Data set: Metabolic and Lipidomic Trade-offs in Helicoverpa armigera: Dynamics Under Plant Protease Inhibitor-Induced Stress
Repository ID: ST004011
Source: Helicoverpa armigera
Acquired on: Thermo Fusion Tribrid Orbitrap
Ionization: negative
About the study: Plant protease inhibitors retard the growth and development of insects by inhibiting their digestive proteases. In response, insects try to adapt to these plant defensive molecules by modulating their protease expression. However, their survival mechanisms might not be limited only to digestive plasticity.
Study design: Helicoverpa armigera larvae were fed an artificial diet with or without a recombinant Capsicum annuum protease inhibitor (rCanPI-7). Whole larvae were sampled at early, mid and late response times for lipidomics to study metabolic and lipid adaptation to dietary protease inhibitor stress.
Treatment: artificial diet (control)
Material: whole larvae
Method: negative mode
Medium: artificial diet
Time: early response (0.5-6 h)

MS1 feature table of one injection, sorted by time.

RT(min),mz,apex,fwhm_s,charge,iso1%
4.68,378.1508,2.3e4,14,-,-
4.68,515.8963,1.4e4,160,1,40
4.68,403.1453,8.5e3,13,-,-
4.71,338.2698,3.1e4,15,1,27
4.71,406.1449,3.1e4,14,1,20
4.71,890.5396,1.3e4,24,1,46
4.71,609.4008,1.0e4,15,-,-
4.73,334.2516,2.6e4,12,-,-
4.73,508.8760,2.3e4,119,-,-
4.73,393.8934,1.1e4,192,-,-
4.73,336.2486,9.9e3,12,-,-
4.76,611.2990,8.6e4,14,1,33
4.76,858.5501,4.7e4,33,1,55
4.76,689.3152,3.1e4,14,1,41
4.76,872.5290,1.7e4,16,1,41
4.76,344.2803,1.1e4,13,-,-
4.79,638.3180,2.8e4,14,1,44
4.79,874.5450,2.7e4,33,1,67
4.79,717.5060,1.4e4,24,-,-
4.79,735.3051,1.4e4,14,1,55
4.79,340.2853,1.2e4,19,-,-
4.79,976.2861,9.0e3,15,-,-
4.79,488.3142,8.8e3,7,-,-
4.82,636.3492,7.1e4,15,1,30
4.82,704.3366,3.7e4,16,1,39
4.82,772.3242,3.0e4,16,1,35
4.82,475.1898,2.7e4,23,1,28
4.82,840.3116,2.1e4,16,-,-
4.82,854.5187,1.9e4,13,1,50
4.82,908.2989,1.4e4,18,-,-
4.82,747.1396,9.4e3,16,-,-
4.82,631.4003,9.0e3,13,-,-
4.86,856.5345,4.3e4,28,1,60
4.86,407.2024,3.2e4,23,-,-
4.86,543.1773,2.0e4,19,-,-
4.86,611.1649,1.5e4,20,-,-
4.89,719.5218,2.4e4,39,1,58
4.89,437.2576,1.4e4,20,-,-
4.89,723.4087,1.3e4,13,1,52
4.89,356.2051,1.1e4,22,-,-
4.89,927.6567,1.1e4,13,-,-
4.89,642.6352,9.9e3,15,-,-
4.89,638.6394,8.7e3,16,-,-
4.92,740.4381,2.6e4,16,-,-
4.92,745.4527,1.1e4,11,1,54
4.92,771.5018,1.0e4,31,-,-
4.95,339.2149,8.0e4,22,1,19
4.95,471.2419,3.3e4,20,1,26
4.95,326.2698,1.5e4,16,-,-
4.95,679.1523,1.1e4,23,-,-
4.95,549.3135,1.0e4,13,-,-
4.98,698.2863,5.6e4,13,1,41
4.98,671.2675,5.3e4,14,1,34
4.98,783.3337,5.3e4,18,1,36
4.98,637.4320,2.5e4,57,-,-
4.98,793.2791,1.8e4,11,-,-
4.98,482.9568,1.8e4,50,-,-
4.98,464.8780,1.5e4,166,-,-
4.98,768.4820,1.4e4,39,1,54
4.98,299.2226,1.4e4,18,-,-
4.98,226.9657,1.3e4,123,-,-
4.98,721.4527,1.2e4,30,1,53
4.98,640.6371,1.1e4,15,-,-
4.98,676.3265,8.6e3,13,-,-
5.01,372.1242,7.1e4,18,1,15
5.01,328.1347,4.2e4,20,-,-
5.01,394.8905,3.9e4,181,-,-
5.01,362.9407,3.5e4,199,-,-
5.01,763.2030,3.3e4,13,1,41
5.01,356.1293,3.0e4,23,-,-
5.01,343.1214,1.8e4,14,-,-
5.01,325.1323,1.7e4,14,-,-
5.01,559.3420,1.6e4,14,-,-
5.01,770.4979,1.6e4,38,-,-
5.01,775.3052,1.5e4,7,-,-
5.01,741.4420,1.4e4,16,-,-
5.01,540.3532,1.4e4,32,-,-
5.01,346.1004,1.3e4,14,-,-
5.01,328.1267,1.3e4,16,-,-
5.01,433.3319,1.1e4,34,-,-
5.01,449.3269,1.0e4,57,-,-
5.01,963.4244,1.0e4,7,-,-
5.01,608.3389,1.0e4,16,-,-
5.01,588.8251,1.0e4,73,-,-
5.01,414.1349,9.1e3,9,-,-
5.04,472.3640,7.6e4,16,1,24
5.04,439.2828,7.1e4,14,1,21
5.04,554.3277,6.4e4,11,1,33
5.04,361.1630,3.0e4,16,1,25
5.04,538.3329,2.0e4,11,1,50
5.04,484.9540,1.7e4,29,-,-
5.04,479.3099,1.5e4,11,-,-
5.04,563.2891,1.4e4,13,-,-
5.04,653.4265,1.2e4,13,-,-
5.04,486.9512,9.0e3,51,-,-
5.07,594.3775,4.0e4,16,1,31
5.07,283.2640,2.6e4,23,-,-
5.07,516.9179,1.4e4,80,-,-
5.07,466.3018,1.4e4,14,-,-
5.07,509.3303,1.3e4,16,-,-
5.07,835.4304,1.1e4,18,-,-
5.07,438.8736,1.1e4,101,-,-
5.07,370.8863,1.0e4,132,-,-
5.07,446.2887,8.9e3,14,-,-
5.07,352.9117,8.9e3,39,-,-
5.10,504.8641,3.3e4,109,-,-
5.10,368.8892,3.0e4,117,-,-
5.10,353.1298,1.9e4,18,-,-
5.10,327.2902,1.5e4,25,-,-
5.10,227.2015,9.7e3,16,-,-
5.10,391.8963,8.8e3,84,-,-
5.12,481.2991,1.8e4,11,-,-
5.15,370.2960,4.2e4,12,1,32
5.15,623.4534,4.0e4,48,1,40
5.15,360.2672,3.8e4,16,1,21
5.15,300.9019,1.6e4,103,-,-
5.15,481.2627,1.5e4,14,-,-
5.15,375.2667,1.5e4,18,-,-
5.18,684.2717,2.8e4,16,1,29
5.18,752.2591,1.8e4,18,1,28
5.18,908.2988,1.3e4,16,-,-
5.18,1024.2087,1.1e4,16,-,-
5.18,349.2416,8.7e3,20,-,-
5.21,636.3491,6.1e4,16,1,30
5.21,548.2967,5.4e4,18,1,28
5.21,704.3367,4.5e4,16,1,33
5.21,772.3241,2.7e4,16,-,-
5.21,820.2466,1.5e4,16,-,-
5.21,737.3574,1.5e4,14,-,-
5.21,888.2338,1.1e4,14,-,-
5.21,521.3398,1.0e4,41,-,-
5.21,538.2679,9.4e3,7,-,-
5.21,626.3203,8.9e3,14,-,-
5.21,606.2556,8.5e3,12,-,-
5.24,640.3701,4.2e4,14,1,37
5.24,616.2841,3.8e4,16,1,23
5.24,352.2854,1.9e4,20,-,-
5.24,976.2862,9.0e3,16,-,-
5.27,691.3675,5.1e4,14,1,44
5.27,365.2306,3.1e4,23,1,28
5.27,840.3115,2.0e4,16,1,38
5.27,603.4265,1.6e4,133,1,49
5.27,433.2178,1.5e4,21,-,-
5.27,360.9738,9.6e3,116,-,-
5.30,426.3011,6.5e4,14,1,30
5.30,501.2054,1.3e4,23,-,-
5.30,759.3547,1.3e4,14,-,-
5.33,608.4616,2.3e4,94,-,-
5.33,474.1921,2.0e4,14,-,-
5.33,412.1918,1.8e4,39,-,-
5.33,261.1342,1.6e4,270,-,-
5.33,428.1868,1.1e4,48,-,-
5.33,702.8775,8.9e3,65,-,-
5.33,637.1807,8.6e3,12,-,-
5.36,699.3350,7.8e4,14,1,46
5.36,602.3478,4.7e4,14,1,34
5.36,667.2647,2.5e4,12,1,33
5.36,435.8937,8.5e3,67,-,-
5.39,604.8714,5.1e4,212,-,-
5.39,539.3520,3.3e4,16,-,-
5.39,508.3404,3.0e4,18,1,23
5.39,653.3451,1.2e4,12,-,-
5.39,772.8023,9.8e3,65,-,-
5.39,642.8359,9.4e3,100,-,-
5.42,506.3249,4.0e4,18,1,24
5.42,572.8515,3.3e4,103,-,-
5.42,634.8901,1.5e4,41,-,-
5.42,638.8238,1.1e4,30,-,-
5.42,595.3814,9.9e3,14,-,-
5.45,398.1398,1.4e4,16,-,-
5.45,574.8482,1.2e4,86,-,-
5.45,486.3068,1.1e4,16,-,-
5.45,564.9363,1.0e4,55,-,-
5.45,527.8708,8.4e3,98,-,-
5.48,640.8391,2.9e4,102,-,-
5.48,353.1423,2.1e4,23,-,-
5.48,500.8524,2.0e4,83,-,-
5.48,636.8277,1.7e4,32,-,-
5.48,605.8877,1.4e4,100,-,-
5.48,673.8754,1.0e4,70,-,-
5.48,579.8721,9.5e3,71,-,-
5.51,690.7799,1.6e4,110,-,-
5.51,532.8656,1.4e4,180,-,-
5.51,689.3539,1.1e4,12,-,-
5.51,496.9487,9.4e3,109,-,-
5.51,746.8035,8.6e3,27,-,-
5.54,409.2956,2.8e4,14,-,-
5.54,467.2647,2.6e4,12,1,23
5.54,531.2759,1.4e4,12,-,-
5.54,784.8280,1.2e4,37,-,-
5.54,513.2703,1.1e4,11,-,-
5.54,758.7675,8.4e3,63,-,-
5.57,650.8679,8.5e4,100,1,13
5.57,850.8185,1.5e4,30,-,-
5.57,776.8143,1.4e4,57,-,-
5.57,445.1896,1.3e4,14,-,-
5.57,730.8155,1.2e4,32,-,-
5.57,780.8262,1.0e4,39,-,-
5.57,747.4819,9.7e3,34,-,-
5.57,870.8041,8.6e3,21,-,-
